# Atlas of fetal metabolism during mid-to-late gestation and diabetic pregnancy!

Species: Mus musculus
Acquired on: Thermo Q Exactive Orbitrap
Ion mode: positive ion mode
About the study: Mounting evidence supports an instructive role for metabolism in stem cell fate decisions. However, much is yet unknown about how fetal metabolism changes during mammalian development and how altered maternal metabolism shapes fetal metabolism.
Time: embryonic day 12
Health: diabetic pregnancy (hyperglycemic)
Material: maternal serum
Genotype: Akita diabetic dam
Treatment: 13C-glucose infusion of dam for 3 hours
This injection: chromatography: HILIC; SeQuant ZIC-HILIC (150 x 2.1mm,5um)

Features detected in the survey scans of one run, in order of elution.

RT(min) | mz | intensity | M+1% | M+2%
3.81 | 208.063 | 2.4e4 | - | -
3.87 | 115.063 | 2.4e5 | - | -
3.87 | 114.079 | 2.1e5 | - | -
3.87 | 114.034 | 2.0e5 | - | -
3.87 | 376.170 | 1.5e5 | - | -
3.87 | 114.069 | 1.2e5 | - | -
3.87 | 395.336 | 1.2e5 | 23 | -
3.87 | 146.117 | 8.7e4 | - | -
3.87 | 165.087 | 6.2e4 | - | -
3.87 | 115.086 | 5.7e4 | - | -
3.87 | 114.059 | 5.2e4 | - | -
3.87 | 261.120 | 4.5e4 | - | -
3.87 | 901.945 | 3.9e4 | - | -
3.87 | 185.059 | 3.7e4 | - | -
3.87 | 352.196 | 3.6e4 | - | -
3.87 | 114.073 | 3.5e4 | - | -
3.92 | 325.153 | 2.8e5 | 12 | -
3.92 | 149.080 | 1.3e5 | - | -
3.92 | 199.156 | 1.1e5 | 25 | -
3.92 | 136.048 | 8.2e4 | - | -
3.92 | 900.943 | 6.4e4 | 105 | -
3.92 | 103.054 | 6.2e4 | - | -
3.92 | 293.133 | 5.7e4 | - | -
3.92 | 158.138 | 4.8e4 | - | -
3.92 | 241.042 | 4.5e4 | - | -
3.92 | 279.130 | 4.3e4 | - | -
3.92 | 113.060 | 3.7e4 | - | -
3.92 | 346.159 | 3.5e4 | - | -
3.92 | 158.110 | 3.4e4 | - | -
3.92 | 156.065 | 3.2e4 | - | -
3.92 | 211.996 | 3.1e4 | - | -
3.92 | 214.050 | 3.0e4 | - | -
3.92 | 237.195 | 2.9e4 | - | -
3.92 | 126.022 | 2.5e4 | - | -
3.92 | 401.100 | 2.4e4 | - | -
3.92 | 147.076 | 1.7e4 | - | -
3.97 | 229.154 | 3.1e5 | 11 | -
3.97 | 166.106 | 2.8e5 | 12 | -
3.97 | 174.076 | 2.7e5 | 12 | -
3.97 | 181.052 | 2.0e5 | 11 | -
3.97 | 114.062 | 1.2e5 | - | -
3.97 | 166.114 | 4.9e4 | - | -
3.97 | 276.180 | 4.7e4 | - | -
3.97 | 383.216 | 4.6e4 | - | -
3.97 | 152.037 | 4.4e4 | - | -
3.97 | 329.141 | 3.1e4 | - | -
3.97 | 544.172 | 2.1e4 | - | -
4.03 | 166.142 | 4.2e5 | 10 | -
4.03 | 114.055 | 4.1e5 | 6 | -
4.03 | 166.061 | 3.5e5 | 9 | 9
4.03 | 141.065 | 2.7e5 | 6 | -
4.03 | 166.078 | 2.5e5 | - | -
4.03 | 114.098 | 2.0e5 | - | -
4.03 | 114.052 | 1.5e5 | 16 | -
4.03 | 200.237 | 1.5e5 | 15 | -
4.03 | 166.095 | 1.3e5 | - | -
4.03 | 203.138 | 1.3e5 | - | -
4.03 | 120.066 | 8.6e4 | - | -
4.03 | 212.175 | 8.0e4 | - | -
4.03 | 138.055 | 8.0e4 | - | -
4.03 | 237.086 | 7.3e4 | - | -
4.03 | 246.144 | 6.9e4 | - | -
4.03 | 253.117 | 6.5e4 | - | -
4.03 | 374.154 | 5.4e4 | - | -
4.03 | 344.144 | 5.1e4 | - | -
4.03 | 120.116 | 4.6e4 | - | -
4.03 | 355.092 | 4.4e4 | - | -
4.03 | 333.110 | 4.4e4 | - | -
4.03 | 654.819 | 4.3e4 | - | -
4.03 | 276.143 | 4.3e4 | - | -
4.03 | 120.077 | 4.3e4 | - | -
4.03 | 148.133 | 3.6e4 | - | -
4.03 | 158.124 | 3.6e4 | - | -
4.03 | 244.063 | 3.5e4 | - | -
4.03 | 427.205 | 3.5e4 | - | -
4.03 | 120.076 | 3.1e4 | - | -
4.03 | 207.123 | 3.1e4 | - | -
4.03 | 314.158 | 2.6e4 | - | -
4.03 | 174.058 | 2.6e4 | - | -
4.03 | 152.056 | 2.3e4 | - | -
4.03 | 423.082 | 2.0e4 | - | -
4.03 | 147.112 | 1.9e4 | - | -
4.08 | 331.164 | 3.7e5 | 23 | -
4.08 | 226.081 | 3.2e5 | 13 | -
4.08 | 294.153 | 3.0e5 | 26 | 16
4.08 | 298.113 | 2.2e5 | 15 | 26
4.08 | 167.083 | 1.8e5 | - | -
4.08 | 404.216 | 1.6e5 | 26 | -
4.08 | 114.033 | 1.5e5 | - | -
4.08 | 149.059 | 1.4e5 | - | -
4.08 | 188.067 | 1.4e5 | - | -
4.08 | 103.054 | 1.3e5 | - | -
4.08 | 447.357 | 1.2e5 | 30 | -
4.08 | 357.164 | 9.8e4 | - | -
4.08 | 131.049 | 8.7e4 | - | -
4.08 | 300.173 | 8.5e4 | - | -
4.08 | 210.050 | 7.6e4 | - | -
4.08 | 118.065 | 7.4e4 | - | -
4.08 | 143.118 | 7.3e4 | - | -
4.08 | 346.131 | 6.8e4 | - | -
4.08 | 190.086 | 6.0e4 | - | -
4.08 | 167.075 | 5.8e4 | - | -
4.08 | 189.138 | 5.0e4 | - | -
4.08 | 339.089 | 4.8e4 | - | -
4.08 | 117.102 | 4.7e4 | - | -
4.08 | 208.117 | 4.5e4 | - | -
4.08 | 339.140 | 4.2e4 | - | -
4.08 | 207.112 | 4.2e4 | - | -
4.08 | 336.190 | 4.0e4 | - | -
4.08 | 297.164 | 4.0e4 | - | -
4.08 | 472.179 | 3.8e4 | - | -
4.08 | 204.041 | 3.8e4 | - | -
4.08 | 91.054 | 3.6e4 | - | -
4.08 | 406.184 | 3.6e4 | - | -
4.08 | 107.049 | 3.5e4 | - | -
4.08 | 77.038 | 3.5e4 | - | -
4.08 | 158.064 | 3.2e4 | - | -
4.08 | 170.092 | 3.1e4 | - | -
4.08 | 212.108 | 3.0e4 | - | -
4.08 | 212.075 | 2.9e4 | - | -
4.08 | 385.195 | 2.8e4 | - | -
4.08 | 323.144 | 2.7e4 | - | -
4.08 | 193.133 | 2.6e4 | - | -
4.08 | 316.135 | 2.4e4 | - | -
4.08 | 201.052 | 2.0e4 | - | -
4.08 | 143.106 | 1.6e4 | - | -
4.13 | 166.028 | 3.8e5 | 10 | -
4.13 | 166.109 | 3.7e5 | 10 | -
4.13 | 166.064 | 2.9e5 | 11 | 10
4.13 | 301.138 | 8.3e4 | - | -
4.13 | 166.102 | 7.1e4 | - | -
4.13 | 166.116 | 5.9e4 | - | -
4.13 | 125.071 | 5.8e4 | - | -
4.13 | 327.154 | 5.0e4 | - | -
4.13 | 413.122 | 4.3e4 | - | -
4.13 | 252.107 | 3.7e4 | - | -
4.13 | 158.066 | 3.1e4 | - | -
4.13 | 419.127 | 3.0e4 | - | -
4.13 | 184.117 | 3.0e4 | - | -
4.13 | 264.143 | 3.0e4 | - | -
4.13 | 212.116 | 2.8e4 | - | -
4.13 | 324.127 | 2.7e4 | - | -
4.13 | 227.138 | 2.7e4 | - | -
4.13 | 212.052 | 2.5e4 | - | -
4.13 | 104.061 | 2.0e4 | - | -
4.13 | 254.122 | 2.0e4 | - | -
4.13 | 115.050 | 1.7e4 | - | -
4.19 | 426.185 | 7.7e4 | - | -
4.19 | 302.159 | 5.2e4 | - | -
4.19 | 313.174 | 4.9e4 | - | -
4.19 | 120.046 | 4.0e4 | - | -
4.19 | 101.060 | 3.6e4 | - | -
4.19 | 392.164 | 3.4e4 | - | -
4.19 | 171.137 | 3.0e4 | - | -
4.19 | 183.068 | 2.7e4 | - | -
4.19 | 178.086 | 2.3e4 | - | -
4.19 | 266.139 | 2.0e4 | - | -
4.24 | 317.133 | 1.8e5 | - | -
4.24 | 166.144 | 1.7e5 | - | -
4.24 | 119.070 | 1.3e5 | - | -
4.24 | 212.012 | 1.1e5 | - | -
4.24 | 241.106 | 9.8e4 | - | -
4.24 | 212.062 | 9.1e4 | - | -
4.24 | 249.107 | 6.5e4 | - | -
4.24 | 258.080 | 5.7e4 | - | -
4.24 | 294.135 | 5.1e4 | - | -
4.24 | 276.118 | 4.7e4 | - | -
4.24 | 159.062 | 4.1e4 | - | -
4.24 | 184.057 | 3.6e4 | - | -
4.24 | 382.199 | 3.6e4 | - | -
4.24 | 195.087 | 3.4e4 | - | -
4.24 | 309.128 | 3.4e4 | - | -
4.24 | 341.096 | 3.4e4 | - | -
4.24 | 298.166 | 3.2e4 | - | -
4.24 | 181.085 | 2.7e4 | - | -
4.29 | 261.107 | 3.5e5 | 12 | -
4.29 | 251.123 | 2.9e5 | 28 | 7
4.29 | 166.030 | 1.9e5 | - | -
4.29 | 262.164 | 1.4e5 | - | -
4.29 | 338.086 | 1.3e5 | - | -
4.29 | 254.140 | 1.2e5 | - | -
4.29 | 214.098 | 1.0e5 | - | -
4.29 | 208.098 | 1.0e5 | - | -
4.29 | 194.048 | 9.2e4 | - | -
4.29 | 252.053 | 5.7e4 | - | -
4.29 | 250.128 | 5.6e4 | - | -
4.29 | 175.071 | 4.5e4 | - | -
4.29 | 250.109 | 4.0e4 | - | -
4.29 | 364.170 | 3.9e4 | - | -
4.29 | 144.095 | 3.5e4 | - | -
4.29 | 237.113 | 3.4e4 | - | -
4.29 | 360.138 | 3.2e4 | - | -
4.29 | 340.092 | 3.0e4 | - | -
4.29 | 804.419 | 2.4e4 | - | -
4.29 | 227.102 | 2.1e4 | - | -
4.34 | 263.123 | 1.9e5 | - | -
4.34 | 212.127 | 1.3e5 | - | -
4.34 | 268.174 | 1.1e5 | - | -
4.34 | 362.154 | 9.3e4 | - | -
4.34 | 212.084 | 8.7e4 | - | -
4.34 | 212.105 | 8.6e4 | - | -
4.34 | 212.178 | 7.6e4 | - | -
4.34 | 210.114 | 7.5e4 | - | -
4.34 | 212.103 | 6.6e4 | - | -
4.34 | 289.102 | 6.5e4 | - | -
4.34 | 129.102 | 5.4e4 | - | -
4.34 | 144.149 | 5.1e4 | - | -
4.34 | 297.180 | 5.1e4 | - | -
4.34 | 368.207 | 4.8e4 | - | -
4.34 | 330.058 | 4.3e4 | - | -
4.34 | 323.180 | 3.7e4 | - | -
4.34 | 281.170 | 3.6e4 | - | -
4.34 | 212.081 | 3.6e4 | - | -
4.34 | 350.143 | 3.5e4 | - | -
4.34 | 283.089 | 3.4e4 | - | -
4.34 | 269.073 | 3.2e4 | - | -
4.34 | 398.220 | 3.1e4 | - | -
4.34 | 164.037 | 2.5e4 | - | -
4.34 | 390.149 | 2.5e4 | - | -
4.34 | 76.040 | 2.5e4 | - | -
4.34 | 74.097 | 1.8e4 | - | -
4.40 | 293.169 | 1.0e5 | - | -
4.40 | 144.056 | 8.8e4 | - | -
4.40 | 392.201 | 8.1e4 | - | -
4.40 | 212.111 | 7.0e4 | - | -
4.40 | 305.133 | 6.6e4 | - | -
4.40 | 144.096 | 6.5e4 | - | -
4.40 | 148.096 | 5.1e4 | - | -
4.40 | 474.209 | 5.0e4 | - | -
4.40 | 428.202 | 4.9e4 | - | -
4.40 | 85.027 | 4.9e4 | - | -
4.40 | 326.180 | 4.4e4 | - | -
4.40 | 210.079 | 4.2e4 | - | -
4.40 | 137.045 | 3.6e4 | - | -
4.40 | 302.206 | 3.4e4 | - | -
4.40 | 372.200 | 3.4e4 | - | -
4.40 | 312.146 | 3.2e4 | - | -
4.40 | 137.026 | 3.1e4 | - | -
4.40 | 144.106 | 3.1e4 | - | -
4.40 | 438.195 | 3.1e4 | - | -
4.45 | 132.096 | 4.2e5 | - | -
4.45 | 232.128 | 1.8e5 | - | -
4.45 | 221.091 | 1.7e5 | - | -
4.45 | 175.107 | 5.0e4 | - | -
4.45 | 173.128 | 4.7e4 | - | -
4.45 | 219.169 | 4.3e4 | - | -
4.45 | 279.117 | 4.1e4 | - | -
4.45 | 325.142 | 4.0e4 | - | -
4.45 | 145.099 | 3.7e4 | - | -
4.45 | 267.133 | 3.5e4 | - | -
4.45 | 307.112 | 2.7e4 | - | -
4.45 | 86.105 | 2.7e4 | - | -
4.45 | 203.081 | 2.6e4 | - | -
4.45 | 86.076 | 2.6e4 | - | -
4.45 | 283.128 | 2.6e4 | - | -
4.45 | 411.356 | 2.5e4 | - | -
4.45 | 155.106 | 2.4e4 | - | -
4.45 | 274.139 | 2.2e4 | - | -
4.45 | 378.186 | 1.8e4 | - | -
4.51 | 117.138 | 3.9e5 | - | -
4.51 | 370.232 | 2.5e5 | 24 | -
4.51 | 342.310 | 2.3e5 | 23 | -
4.51 | 217.067 | 1.6e5 | - | -
4.51 | 341.155 | 1.5e5 | - | -
4.51 | 413.372 | 1.5e5 | 27 | -
4.51 | 193.094 | 1.1e5 | - | -
4.51 | 233.112 | 1.1e5 | - | -
4.51 | 144.146 | 8.5e4 | - | -
4.51 | 200.175 | 7.4e4 | - | -
4.51 | 168.076 | 7.1e4 | - | -
4.51 | 420.178 | 6.8e4 | - | -
4.51 | 263.195 | 6.5e4 | - | -
4.51 | 541.799 | 4.5e4 | - | -
4.51 | 136.075 | 4.2e4 | - | -
4.51 | 176.065 | 4.2e4 | - | -
4.51 | 162.112 | 3.4e4 | - | -
4.51 | 154.083 | 2.1e4 | - | -
4.56 | 204.044 | 4.0e5 | 10 | -
4.56 | 204.132 | 3.5e5 | 10 | 89
4.56 | 204.130 | 2.4e5 | 15 | -
4.56 | 231.073 | 1.7e5 | - | -
4.56 | 455.187 | 1.2e5 | - | -
4.56 | 121.056 | 1.0e5 | - | -
4.56 | 192.065 | 9.3e4 | - | -
4.56 | 144.083 | 7.7e4 | - | -
4.56 | 514.310 | 7.3e4 | - | -
4.56 | 439.184 | 6.0e4 | - | -
4.56 | 254.110 | 3.3e4 | - | -
4.56 | 340.294 | 2.7e4 | - | -
4.56 | 133.079 | 2.6e4 | - | -
4.56 | 222.107 | 2.2e4 | - | -
4.61 | 117.139 | 4.2e5 | - | -
4.61 | 330.128 | 2.5e5 | 15 | -
4.61 | 205.120 | 1.7e5 | - | -
4.61 | 121.036 | 1.3e5 | - | -
4.61 | 85.028 | 1.3e5 | - | -
4.61 | 250.079 | 4.2e4 | - | -
4.61 | 241.078 | 4.0e4 | - | -
4.61 | 152.070 | 3.1e4 | - | -
4.61 | 444.268 | 2.8e4 | - | -
4.61 | 115.123 | 1.9e4 | - | -
4.67 | 161.091 | 2.4e5 | - | -
4.67 | 122.069 | 2.3e5 | - | -
4.67 | 132.112 | 1.7e5 | - | -
4.67 | 204.141 | 1.6e5 | - | -
4.67 | 204.135 | 1.5e5 | 25 | -
4.67 | 132.081 | 1.4e5 | - | -
4.67 | 204.083 | 1.2e5 | - | -
4.67 | 204.163 | 8.9e4 | - | -
4.67 | 345.175 | 7.3e4 | - | -
4.67 | 375.178 | 6.8e4 | - | -
4.67 | 145.049 | 6.6e4 | - | -
4.67 | 120.077 | 4.3e4 | - | -
4.67 | 469.179 | 3.0e4 | - | -
4.67 | 195.122 | 3.0e4 | - | -
4.67 | 350.191 | 3.0e4 | - | -
4.67 | 106.086 | 2.5e4 | - | -
4.67 | 183.073 | 2.4e4 | - | -
4.72 | 204.198 | 3.6e5 | - | -
4.72 | 102.066 | 1.4e5 | - | -
4.72 | 121.107 | 1.3e5 | - | -
4.72 | 247.128 | 1.1e5 | - | -
4.72 | 204.100 | 1.0e5 | - | -
4.72 | 219.097 | 9.6e4 | - | -
4.72 | 231.144 | 8.7e4 | - | -
4.72 | 132.110 | 8.6e4 | - | -
4.72 | 204.138 | 7.8e4 | - | -
4.72 | 186.112 | 7.5e4 | - | -
4.72 | 204.146 | 7.4e4 | - | -
4.72 | 132.114 | 7.0e4 | - | -
4.72 | 321.201 | 6.3e4 | - | -
4.72 | 209.068 | 5.8e4 | - | -
4.72 | 413.139 | 4.1e4 | - | -
4.72 | 179.004 | 3.8e4 | - | -
4.77 | 202.118 | 3.6e5 | 9 | -
4.77 | 118.095 | 2.4e5 | - | -
4.77 | 118.079 | 1.8e5 | - | -
4.77 | 262.127 | 6.4e4 | - | -
4.77 | 747.267 | 6.1e4 | 45 | -
4.77 | 288.190 | 3.8e4 | - | -
4.77 | 334.091 | 3.7e4 | - | -
4.77 | 318.190 | 3.6e4 | - | -
4.77 | 91.286 | 3.5e4 | - | -
4.77 | 86.118 | 2.6e4 | - | -
4.82 | 235.164 | 3.8e5 | 9 | -
4.82 | 118.081 | 3.4e5 | - | -
4.82 | 204.201 | 3.4e5 | - | -
4.82 | 204.047 | 2.6e5 | - | -
4.82 | 118.050 | 2.5e5 | - | -
4.82 | 250.050 | 1.6e5 | - | -
4.82 | 312.110 | 1.0e5 | - | -
4.82 | 121.037 | 9.1e4 | - | -
4.82 | 176.139 | 7.9e4 | - | -
4.82 | 133.133 | 6.8e4 | - | -
4.82 | 193.154 | 6.5e4 | - | -
4.82 | 237.089 | 5.4e4 | - | -
4.82 | 319.053 | 4.3e4 | - | -
4.82 | 101.071 | 3.8e4 | - | -
4.82 | 445.163 | 3.5e4 | - | -
4.82 | 100.112 | 3.2e4 | - | -
4.88 | 150.077 | 2.1e5 | - | -
4.88 | 132.087 | 1.7e5 | - | -
4.88 | 280.138 | 1.7e5 | 23 | 18
4.88 | 498.730 | 1.1e5 | 60 | -
4.88 | 172.040 | 7.4e4 | - | -
4.88 | 515.236 | 3.6e4 | - | -
4.88 | 121.053 | 3.1e4 | - | -
4.88 | 220.100 | 2.0e4 | - | -
4.88 | 78.067 | 1.8e4 | - | -
4.93 | 118.068 | 3.9e5 | 14 | -
4.93 | 211.068 | 3.6e5 | 24 | 10
4.93 | 118.092 | 2.9e5 | - | -
4.93 | 150.106 | 2.6e5 | - | -
4.93 | 338.136 | 2.4e5 | 25 | 12
4.93 | 150.037 | 2.4e5 | - | -
4.93 | 132.119 | 2.3e5 | - | -
4.93 | 361.144 | 2.0e5 | - | -
4.93 | 150.064 | 1.7e5 | - | -
4.93 | 130.050 | 1.6e5 | - | -
4.93 | 151.057 | 1.4e5 | - | -
4.93 | 408.196 | 9.8e4 | - | -
4.93 | 191.102 | 8.7e4 | - | -
4.93 | 227.042 | 7.5e4 | - | -
4.93 | 155.045 | 7.0e4 | - | -
4.93 | 150.032 | 6.5e4 | - | -
4.93 | 316.174 | 3.9e4 | - | -
4.93 | 283.148 | 3.3e4 | - | -
4.93 | 416.026 | 3.1e4 | - | -
4.93 | 681.856 | 2.2e4 | - | -
4.98 | 104.053 | 3.0e5 | - | -
4.98 | 426.152 | 1.3e5 | - | -
4.98 | 299.084 | 1.1e5 | - | -
4.98 | 354.146 | 9.1e4 | - | -
4.98 | 172.060 | 7.4e4 | - | -
4.98 | 102.055 | 6.0e4 | - | -
4.98 | 286.158 | 4.8e4 | - | -
4.98 | 187.107 | 4.1e4 | - | -
4.98 | 319.160 | 3.9e4 | - | -
4.98 | 315.058 | 3.6e4 | - | -
4.98 | 171.076 | 2.9e4 | - | -
